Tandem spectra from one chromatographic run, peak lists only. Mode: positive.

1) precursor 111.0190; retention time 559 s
78.997  241, 87.003  1000,
88.003  499, 89.939  42,
93.001  90, 96.009  207,
96.993  98, 97.009  478,
99.010  218, 99.949  72,
100.010  265, 100.084  58,
106.015  151, 109.016  138

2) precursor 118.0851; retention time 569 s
103.938  55, 118.086  1000

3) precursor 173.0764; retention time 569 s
100.075  71, 109.099  77,
113.940  64, 115.075  71,
125.964  80, 131.064  71,
131.929  187, 135.960  92,
137.960  156, 142.957  92,
149.016  80, 149.936  43,
150.971  126, 151.936  74,
154.964  68, 155.973  52,
157.973  74, 173.076  1000

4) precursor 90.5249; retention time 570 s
77.999  315, 78.998  133,
79.017  133, 87.002  826,
88.004  1000, 88.020  353

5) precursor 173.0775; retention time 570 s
116.067  64, 125.964  59,
128.140  50, 132.956  37,
133.928  89, 153.943  48,
153.962  103, 155.091  57,
163.972  78, 173.077  1000

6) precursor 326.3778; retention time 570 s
77.006  19, 92.974  15,
97.099  17, 98.973  14,
100.138  23, 117.958  14,
139.005  16, 144.976  20,
184.887  18, 186.087  14,
186.222  117, 187.220  12,
226.965  13, 231.883  17,
232.867  18, 243.863  14,
243.886  38, 260.943  23,
282.312  13, 296.684  17,
298.971  14, 326.379  1000

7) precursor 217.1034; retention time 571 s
111.966  78, 135.897  51,
135.922  83, 136.089  115,
143.017  83, 146.041  171,
152.993  175, 157.884  55,
158.005  129, 168.102  157,
174.956  134, 174.991  88,
176.952  74, 189.011  184,
193.969  147, 196.107  138,
205.119  410, 206.924  124,
210.977  101, 217.104  1000

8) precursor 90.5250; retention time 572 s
78.001  225, 78.998  465,
79.020  133, 83.998  70,
87.004  1000, 88.003  699,
88.022  104

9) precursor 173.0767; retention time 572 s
117.070  116, 131.028  59,
131.926  125, 131.972  107,
145.972  65, 149.938  163,
149.963  101, 152.076  45,
169.957  80, 173.078  1000

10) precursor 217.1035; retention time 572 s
80.946  60, 132.965  98,
135.924  42, 151.936  168,
171.126  130, 172.978  63,
174.953  119, 174.977  88,
175.957  77, 176.949  211,
192.967  151, 196.115  126,
205.110  95, 207.115  105,
212.994  74, 217.104  1000

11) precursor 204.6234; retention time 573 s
82.068  42, 95.086  38,
107.086  71, 111.112  38,
112.980  33, 121.105  70,
131.000  515, 139.098  45,
149.010  191, 167.023  141,
184.110  364, 189.194  45,
193.115  1000, 194.130  45,
202.123  64

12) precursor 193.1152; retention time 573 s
79.054  292, 81.065  375,
88.029  292, 110.975  146,
116.969  312, 119.018  240,
120.978  281, 123.964  396,
131.001  990, 135.040  594,
135.091  219, 135.120  281,
136.950  177, 142.964  312,
149.007  417, 163.039  167,
164.091  167, 166.985  240,
178.969  188, 193.117  1000

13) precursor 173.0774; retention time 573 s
131.929  73, 133.962  90,
149.962  66, 159.954  86,
173.078  1000

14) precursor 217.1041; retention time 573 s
80.946  61, 111.076  56,
130.988  48, 133.932  58,
150.973  40, 159.005  38,
171.109  76, 174.954  96,
176.954  134, 191.980  66,
195.015  58, 195.134  81,
203.133  84, 212.002  56,
217.102  1000

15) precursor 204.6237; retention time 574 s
86.972  31, 100.989  60,
121.061  33, 121.099  45,
131.000  626, 135.117  38,
149.011  259, 167.020  40,
184.109  126, 193.116  1000,
202.122  43

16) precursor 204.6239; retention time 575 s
121.099  50, 123.115  70,
130.052  45, 130.999  300,
132.004  35, 149.010  237,
149.132  33, 150.012  44,
167.021  94, 184.112  134,
193.116  1000, 194.120  49,
202.117  63, 203.120  31

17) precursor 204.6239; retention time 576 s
82.072  37, 83.083  67,
85.060  39, 121.097  53,
123.117  46, 130.999  184,
131.107  36, 149.010  207,
149.131  37, 150.019  33,
162.048  34, 162.915  33,
164.964  35, 167.016  50,
184.085  36, 184.113  259,
193.115  1000, 194.124  43,
202.123  117

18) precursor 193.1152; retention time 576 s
105.071  314, 135.043  849,
135.088  337, 135.115  291,
136.049  349, 137.959  291,
145.966  233, 149.012  512,
149.133  302, 152.929  326,
153.122  267, 164.992  221,
166.985  523, 175.957  174,
175.985  314, 180.923  209,
183.965  209, 184.113  779,
193.118  1000

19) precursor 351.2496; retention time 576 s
99.076  51, 104.107  55,
107.083  55, 123.113  57,
171.028  55, 173.127  64,
184.074  91, 197.007  76,
226.123  53, 231.155  62,
236.916  53, 255.127  59,
264.270  70, 293.132  59,
302.095  68, 311.188  136,
312.191  55, 330.689  57,
348.745  85, 349.180  121,
349.244  270, 351.249  1000

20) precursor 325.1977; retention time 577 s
87.039  70, 106.050  70,
115.959  56, 121.093  83,
126.968  90, 168.027  80,
230.876  116, 241.963  96,
247.000  110, 251.916  113,
261.895  206, 269.132  60,
278.167  140, 279.856  96,
282.312  90, 284.290  66,
285.107  76, 287.314  130,
303.070  66, 311.204  106,
323.141  83, 325.197  1000

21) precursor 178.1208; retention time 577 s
91.053  52, 116.000  49,
119.050  57, 120.049  57,
135.925  131, 136.051  91,
153.921  52, 153.937  64,
154.935  54, 166.051  54,
178.118  1000

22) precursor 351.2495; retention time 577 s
79.081  56, 136.117  59,
149.012  81, 154.936  51,
176.966  76, 179.075  66,
190.956  51, 194.920  49,
211.142  49, 213.956  61,
215.052  100, 222.052  51,
251.069  49, 257.038  81,
264.261  120, 319.787  71,
321.162  81, 335.302  90,
349.184  88, 349.227  63,
349.268  122, 351.253  1000

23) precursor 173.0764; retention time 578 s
114.087  81, 115.887  54,
131.926  90, 133.928  69,
136.014  78, 137.946  48,
173.077  1000

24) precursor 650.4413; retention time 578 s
125.000  52, 184.072  1000,
185.074  50, 186.077  30,
322.265  50, 467.374  37,
650.439  429

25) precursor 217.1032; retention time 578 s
86.008  82, 92.904  52,
97.101  75, 132.958  59,
133.928  167, 141.001  89,
151.937  96, 152.973  73,
171.946  42, 174.960  151,
176.957  45, 177.930  66,
194.954  42, 202.150  101,
217.104  1000

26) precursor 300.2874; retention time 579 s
85.101  67, 95.084  78,
97.100  109, 112.121  53,
113.120  67, 117.953  75,
156.886  64, 161.050  97,
179.139  59, 184.895  84,
190.870  67, 209.931  61,
211.993  64, 215.017  70,
236.856  64, 240.107  59,
255.152  72, 258.273  81,
260.992  61, 283.243  117,
283.285  67, 300.290  1000

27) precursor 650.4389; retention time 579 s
124.997  47, 184.072  1000,
185.072  72, 322.276  51,
650.440  787

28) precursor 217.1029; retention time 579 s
80.945  91, 133.914  65,
133.969  54, 140.997  62,
143.970  59, 144.040  96,
151.937  150, 173.133  57,
175.956  62, 176.040  65,
188.004  59, 192.871  71,
194.126  94, 203.118  85,
210.983  40, 214.982  85,
217.102  1000

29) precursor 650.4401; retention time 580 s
124.996  61, 184.073  847,
185.075  26, 650.440  1000

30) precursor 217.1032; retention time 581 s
95.085  70, 115.956  29,
118.965  65, 130.044  67,
133.928  166, 135.926  43,
151.945  58, 151.977  77,
169.103  79, 174.962  125,
176.954  50, 176.975  53,
193.997  82, 194.863  58,
194.986  82, 205.984  48,
217.102  1000

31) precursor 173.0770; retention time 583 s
87.042  91, 113.939  109,
125.966  141, 131.936  91,
132.960  86, 137.963  132,
149.936  118, 154.967  95,
155.975  86, 159.957  77,
167.971  64, 173.075  1000

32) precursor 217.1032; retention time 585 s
95.084  64, 102.944  69,
109.097  49, 130.958  42,
131.001  132, 136.115  47,
141.992  49, 149.010  60,
151.940  67, 163.957  54,
163.992  51, 167.021  38,
167.037  49, 171.085  82,
173.962  38, 183.165  42,
191.969  42, 197.094  82,
197.121  142, 206.124  138,
209.092  44, 217.103  1000

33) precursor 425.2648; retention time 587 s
88.028  37, 98.978  37,
137.057  29, 162.943  42,
169.028  31, 184.071  30,
187.111  28, 195.929  39,
231.064  38, 248.945  30,
289.123  37, 301.128  34,
317.132  29, 321.187  32,
360.187  29, 382.848  33,
385.217  31, 386.763  33,
422.249  37, 422.767  60,
423.260  29, 425.266  1000

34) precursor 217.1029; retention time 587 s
131.001  270, 133.096  104,
133.926  154, 133.976  129,
135.926  79, 140.985  87,
149.007  191, 152.979  154,
153.939  116, 155.967  87,
156.037  104, 168.053  108,
173.134  125, 175.001  83,
175.117  112, 176.955  75,
185.131  95, 187.093  83,
206.123  133, 210.989  95,
217.102  1000

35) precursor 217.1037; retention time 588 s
98.986  73, 120.090  97,
121.099  97, 123.024  106,
123.072  94, 137.976  88,
143.054  138, 144.977  70,
145.956  91, 153.993  79,
160.060  129, 166.983  100,
171.083  88, 173.127  76,
175.992  79, 183.088  100,
193.015  88, 193.948  117,
196.082  100, 196.121  76,
197.032  79, 217.103  1000

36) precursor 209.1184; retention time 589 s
91.053  48, 93.068  56,
97.063  20, 98.971  34,
105.066  16, 107.084  27,
112.989  20, 119.082  56,
121.100  18, 131.001  221,
131.083  27, 133.004  23,
135.115  15, 149.012  201,
151.004  15, 161.130  19,
167.022  35, 172.020  15,
172.101  74, 181.106  135,
185.045  16, 209.118  1000

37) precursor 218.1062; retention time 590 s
91.053  455, 104.966  470,
109.101  439, 132.976  455,
136.934  591, 144.084  439,
146.976  651, 159.009  546,
161.130  500, 163.988  1000,
164.983  455, 165.124  515,
166.985  561, 170.049  485,
176.990  925, 179.008  500,
181.012  788, 189.007  667,
205.031  621, 206.118  470,
215.030  561, 218.110  651

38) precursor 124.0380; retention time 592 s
78.031  16, 80.051  19,
85.037  17, 90.945  18,
96.044  19, 105.995  17,
113.959  30, 115.966  23,
124.038  1000

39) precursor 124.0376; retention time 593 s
77.945  13, 78.032  14,
81.069  26, 83.057  12,
84.043  17, 107.057  22,
113.966  18, 115.962  15,
124.038  1000

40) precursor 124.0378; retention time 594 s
78.032  16, 80.047  23,
88.019  15, 102.956  16,
105.994  23, 113.964  26,
122.020  35, 124.038  1000

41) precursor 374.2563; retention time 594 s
79.050  52, 123.111  74,
131.003  106, 147.003  49,
149.010  73, 179.136  52,
184.083  62, 189.159  123,
197.117  250, 235.088  51,
245.216  51, 263.237  131,
281.258  52, 295.103  51,
319.076  68, 319.191  327,
337.204  281, 337.272  92,
338.207  160, 372.086  65,
372.302  117, 374.258  1000

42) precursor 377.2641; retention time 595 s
89.057  74, 119.014  84,
172.072  74, 192.920  110,
195.118  124, 201.041  87,
224.970  70, 248.035  74,
254.235  100, 255.074  77,
263.921  94, 268.797  90,
295.713  97, 317.167  117,
329.201  84, 332.212  94,
335.190  157, 341.166  100,
359.199  110, 374.751  110,
375.184  77, 377.267  1000

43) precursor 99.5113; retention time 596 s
78.001  276, 78.996  1000,
83.061  425, 87.003  667,
88.004  701, 88.999  333,
97.009  621, 98.005  333

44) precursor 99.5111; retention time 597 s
78.997  189, 87.001  358,
88.004  1000, 95.988  145,
96.013  208, 97.010  969,
98.004  226

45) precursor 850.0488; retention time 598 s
184.071  550, 245.941  69,
305.952  84, 319.932  65,
344.976  61, 379.980  59,
398.139  61, 401.768  58,
421.985  58, 439.363  61,
504.352  106, 526.173  65,
543.961  86, 630.272  63,
675.978  99, 733.232  67,
763.475  67, 807.993  1000,
808.995  242, 823.135  67,
848.476  76, 850.041  171

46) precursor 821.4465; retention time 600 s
164.006  72, 184.072  110,
225.114  87, 297.121  330,
298.123  70, 339.286  147,
340.288  72, 367.269  73,
507.202  184, 521.226  94,
580.233  187, 581.234  185,
582.226  86, 619.908  73,
709.739  98, 720.241  79,
785.433  668, 786.434  329,
803.433  1000, 804.441  364,
806.034  72, 819.586  80

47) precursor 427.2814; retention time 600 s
86.094  46, 97.066  72,
123.116  56, 137.135  62,
163.075  63, 223.129  53,
228.981  93, 239.241  58,
246.978  44, 307.191  125,
325.204  95, 358.895  51,
378.653  46, 392.894  41,
394.190  42, 399.272  49,
424.778  79, 425.301  86,
425.364  58, 425.744  46,
425.778  42, 427.282  1000

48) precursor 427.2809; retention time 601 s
95.087  33, 145.101  40,
177.037  46, 184.071  57,
200.104  39, 234.941  35,
241.921  43, 261.912  35,
289.784  34, 311.196  38,
325.203  85, 372.665  34,
381.240  37, 382.242  34,
392.177  39, 398.292  31,
400.043  31, 406.756  40,
415.299  46, 424.249  39,
425.212  39, 427.280  1000

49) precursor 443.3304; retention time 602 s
137.059  73, 189.008  63,
198.960  70, 207.208  75,
210.013  65, 210.958  83,
243.026  70, 273.972  65,
278.082  75, 301.034  65,
313.201  68, 325.210  83,
330.197  88, 331.195  78,
332.384  70, 337.149  93,
366.938  70, 377.287  73,
385.655  126, 409.336  98,
441.255  116, 443.332  1000

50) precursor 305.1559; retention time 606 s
163.002  97, 165.125  122,
171.072  101, 191.139  104,
193.076  104, 205.167  194,
221.885  118, 222.114  215,
223.117  208, 227.085  94,
230.112  97, 236.105  101,
242.131  198, 243.126  125,
244.221  128, 252.121  455,
253.134  361, 264.140  104,
275.147  201, 287.144  240,
303.233  354, 305.154  1000

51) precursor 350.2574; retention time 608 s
85.101  36, 99.020  22,
112.026  203, 112.990  25,
131.001  63, 148.912  28,
149.012  24, 153.098  23,
213.905  23, 223.049  102,
231.145  99, 264.251  25,
295.196  37, 313.210  70,
313.273  54, 326.978  23,
331.210  75, 331.282  26,
331.329  32, 344.234  29,
348.247  26, 350.257  1000

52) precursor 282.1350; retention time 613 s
118.006  80, 125.130  62,
127.076  68, 207.073  71,
208.094  78, 214.097  64,
215.106  135, 216.112  94,
217.121  78, 218.085  68,
221.107  68, 222.117  240,
229.118  135, 231.127  196,
234.113  84, 241.124  249,
250.133  73, 252.127  792,
252.256  59, 259.895  68,
264.126  429, 282.138  1000

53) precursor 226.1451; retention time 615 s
82.977  105, 85.101  162,
97.956  232, 130.999  1000,
132.993  88, 137.133  193,
142.949  136, 143.954  193,
145.952  127, 149.014  211,
156.886  118, 158.953  83,
161.966  92, 167.013  154,
168.991  167, 184.015  114,
185.120  232, 194.126  912,
203.128  881, 204.968  96,
205.017  110, 212.135  763

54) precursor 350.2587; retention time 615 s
81.071  36, 109.098  26,
112.027  102, 130.999  100,
151.099  28, 199.121  34,
207.135  30, 212.137  40,
223.051  94, 231.142  38,
239.237  94, 291.149  25,
295.192  145, 313.174  25,
313.204  205, 313.273  126,
314.209  28, 314.276  25,
331.216  96, 331.281  74,
332.211  30, 350.256  1000

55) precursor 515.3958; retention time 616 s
112.025  52, 130.999  73,
223.046  47, 231.141  137,
295.194  82, 313.203  129,
313.273  33, 331.216  109,
350.257  1000, 350.758  314,
351.261  78, 387.242  84,
405.251  31, 515.399  205

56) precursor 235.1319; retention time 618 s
78.044  85, 81.068  117,
85.098  173, 95.083  201,
97.099  88, 115.985  102,
117.065  78, 117.953  92,
125.027  163, 126.029  124,
141.979  95, 145.959  81,
158.986  223, 159.988  78,
160.977  78, 164.982  170,
168.978  102, 175.982  85,
187.004  230, 187.999  325,
190.000  1000, 191.993  208

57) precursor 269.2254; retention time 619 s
81.071  214, 95.086  162,
107.084  135, 109.099  218,
112.122  120, 119.082  124,
121.100  158, 135.112  139,
147.114  241, 159.114  199,
166.987  211, 168.978  120,
172.077  128, 175.148  267,
199.143  128, 207.120  229,
214.161  139, 216.117  207,
216.131  188, 251.130  135,
265.248  263, 269.227  1000

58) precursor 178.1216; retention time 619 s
117.067  48, 119.047  409,
149.105  82, 153.934  100,
159.942  58, 166.988  131,
178.119  1000

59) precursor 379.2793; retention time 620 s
86.968  29, 90.014  45,
121.086  38, 135.117  31,
165.126  36, 186.104  33,
224.041  33, 244.152  33,
245.152  43, 294.989  27,
311.008  30, 317.213  29,
322.189  31, 322.224  38,
339.222  69, 340.229  35,
341.228  31, 343.213  27,
376.775  226, 376.892  27,
377.279  260, 379.282  1000

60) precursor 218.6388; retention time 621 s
79.053  53, 83.082  53,
95.085  40, 97.106  88,
111.114  101, 121.101  82,
130.998  485, 134.998  64,
135.122  82, 141.128  61,
148.090  69, 149.010  340,
150.015  66, 151.151  103,
161.060  109, 177.010  50,
177.168  85, 207.097  117,
207.133  1000, 216.137  125,
217.105  554

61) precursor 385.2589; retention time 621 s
95.083  197, 112.024  134,
121.099  171, 135.112  138,
149.009  167, 150.131  134,
207.137  141, 208.993  204,
241.016  197, 241.209  149,
245.036  257, 247.239  149,
253.139  346, 263.053  156,
265.250  521, 287.071  138,
336.183  190, 339.294  219,
355.191  212, 364.273  160,
383.238  138, 385.257  1000

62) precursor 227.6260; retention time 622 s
90.976  459, 96.019  443,
109.099  426, 120.975  312,
135.967  394, 137.097  443,
140.004  1000, 143.956  361,
144.101  312, 144.953  377,
146.042  410, 148.969  377,
154.109  377, 163.965  443,
166.982  524, 168.987  361,
184.206  475, 185.983  361,
189.119  443, 197.083  459,
221.166  902, 226.033  869

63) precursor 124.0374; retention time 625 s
83.059  22, 105.040  25,
124.037  1000

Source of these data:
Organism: Mus musculus
Acquired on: Bruker impact HD (Q-TOF)
Preparation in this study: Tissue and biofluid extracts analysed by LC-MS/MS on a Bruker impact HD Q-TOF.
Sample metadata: time: embryonic day 17.5
Title: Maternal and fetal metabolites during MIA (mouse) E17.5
